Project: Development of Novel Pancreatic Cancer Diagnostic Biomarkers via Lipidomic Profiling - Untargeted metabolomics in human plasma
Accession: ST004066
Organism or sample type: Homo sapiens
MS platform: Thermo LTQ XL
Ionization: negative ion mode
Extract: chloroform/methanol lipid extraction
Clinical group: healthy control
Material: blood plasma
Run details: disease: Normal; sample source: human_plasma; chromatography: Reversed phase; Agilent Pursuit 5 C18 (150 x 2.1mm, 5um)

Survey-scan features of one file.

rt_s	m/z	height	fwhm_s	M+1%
611	238.9	3.0e4	22	-
611	243.2	2.6e4	46	-
611	105.0	2.3e4	9	-
611	139.0	2.1e4	14	-
612	187.1	4.4e4	16	-
613	138.0	2.3e4	44	-
615	181.0	1.1e5	60	-
615	175.0	4.3e4	27	-
615	344.0	4.2e4	73	-
626	857.7	8.2e4	32	-
626	831.7	6.7e4	16	-
627	129.0	1.3e4	5	-
628	858.7	4.2e4	33	-
628	91.0	2.5e4	11	-
628	111.0	1.9e4	17	-
629	832.7	3.4e4	15	-
632	139.0	1.3e4	8	-
637	250.1	6.3e4	87	-
642	293.2	1.7e4	5	-
646	243.2	1.9e4	13	-
648	229.2	2.4e4	30	-
656	692.6	5.0e4	10	43
658	666.6	5.0e4	12	-
658	656.6	2.7e4	6	-
659	215.2	1.9e4	24	-
671	105.0	3.0e4	17	-
673	238.9	4.3e4	20	-
673	170.9	2.5e4	23	-
673	139.0	2.3e4	7	-
678	242.9	2.5e4	24	-
679	692.6	2.5e4	8	-
685	229.2	3.1e4	49	-
685	243.2	2.5e4	11	-
686	187.1	4.3e4	116	-
687	159.1	2.8e4	24	-
690	845.7	4.1e4	16	-
691	201.1	3.7e4	110	-
694	250.1	5.6e4	370	-
694	215.2	2.7e4	28	-
695	293.2	2.3e4	18	-
696	257.2	2.4e4	22	-
697	138.0	2.3e4	13	-
703	243.2	2.3e4	11	-
707	157.0	3.0e4	107	-
714	670.6	2.6e4	6	-
715	680.6	3.6e4	9	-
725	103.0	1.1e5	58	-
725	316.9	6.1e4	54	-
725	238.9	4.9e4	52	-
725	306.9	2.9e4	38	-
726	130.0	1.1e5	53	-
726	105.0	3.7e4	58	-
726	243.0	3.5e4	59	-
726	170.9	3.1e4	48	-
747	215.2	2.5e4	38	-
749	293.2	2.2e4	21	-
756	859.7	4.5e4	19	54
762	229.2	3.0e4	60	-
764	243.2	2.5e4	12	-
764	257.2	2.3e4	24	-
786	684.6	7.7e4	16	-
788	694.6	8.5e4	16	43
788	685.6	3.5e4	12	-
788	711.6	3.2e4	8	-
809	119.9	3.1e4	6	-
809	201.1	3.0e4	107	-
809	157.0	2.7e4	23	-
827	229.2	2.5e4	40	-
827	157.0	2.4e4	23	-
847	119.9	2.9e4	62	-
847	229.2	2.5e4	20	-
856	145.1	2.7e4	79	-
864	229.2	2.3e4	3	-
877	229.2	2.2e4	7	-
914	130.9	3.1e4	59	-
919	201.1	2.3e4	10	-
940	157.0	2.4e4	24	-
980	344.0	2.7e4	37	-
981	145.1	2.3e4	6	-
994	130.9	2.5e4	12	-
1007	201.1	2.6e4	53	-
1018	139.0	3.6e4	30	-
1026	147.0	1.5e5	26	-
1026	119.9	6.8e4	35	-
1026	344.0	4.9e4	36	-
1026	228.9	3.1e4	11	-
1033	130.9	3.7e4	7	-
1043	105.0	7.9e4	27	-
1045	249.0	3.8e5	12	-
1045	316.9	1.8e5	11	-
1045	238.9	1.2e5	27	-
1045	306.9	6.8e4	24	-
1045	384.9	6.7e4	9	-
1045	170.9	6.3e4	46	-
1049	295.0	1.4e5	10	-
1049	362.9	8.4e4	8	-
1051	227.0	3.8e5	11	-
1051	159.0	6.4e5	7	12
1051	273.0	1.2e5	5	-
1051	216.9	9.8e4	8	-
1052	288.9	2.2e5	5	-
1052	148.9	1.3e5	7	-
1052	304.9	1.2e5	7	-
1054	191.9	7.4e4	17	-
1057	166.9	7.1e4	14	-
1057	300.9	6.2e4	5	-
1062	91.0	4.8e5	3	-
1062	147.0	2.1e5	50	-
1062	344.0	1.7e5	50	-
1069	119.9	1.5e5	50	-
1077	227.0	4.8e4	4	-
1081	91.0	4.9e5	5	-
1081	97.0	7.7e4	27	-
1081	62.0	6.4e4	5	-
1093	205.0	6.3e4	37	-
1102	91.0	5.6e5	7	-
1105	205.0	6.0e4	15	-
1119	91.0	6.8e5	5	-
1119	89.0	7.5e4	20	-
1130	91.0	5.5e5	7	-
1132	205.0	5.9e4	13	-
1139	91.0	6.1e5	6	-
1151	344.0	5.8e4	7	-
1151	91.0	4.9e5	7	-
1151	205.0	6.2e4	8	-
1161	91.0	4.1e5	3	-
1162	157.0	5.5e4	9	-
1174	91.0	7.6e5	2	-
1181	205.0	5.7e4	16	-
1187	157.0	5.3e4	12	-
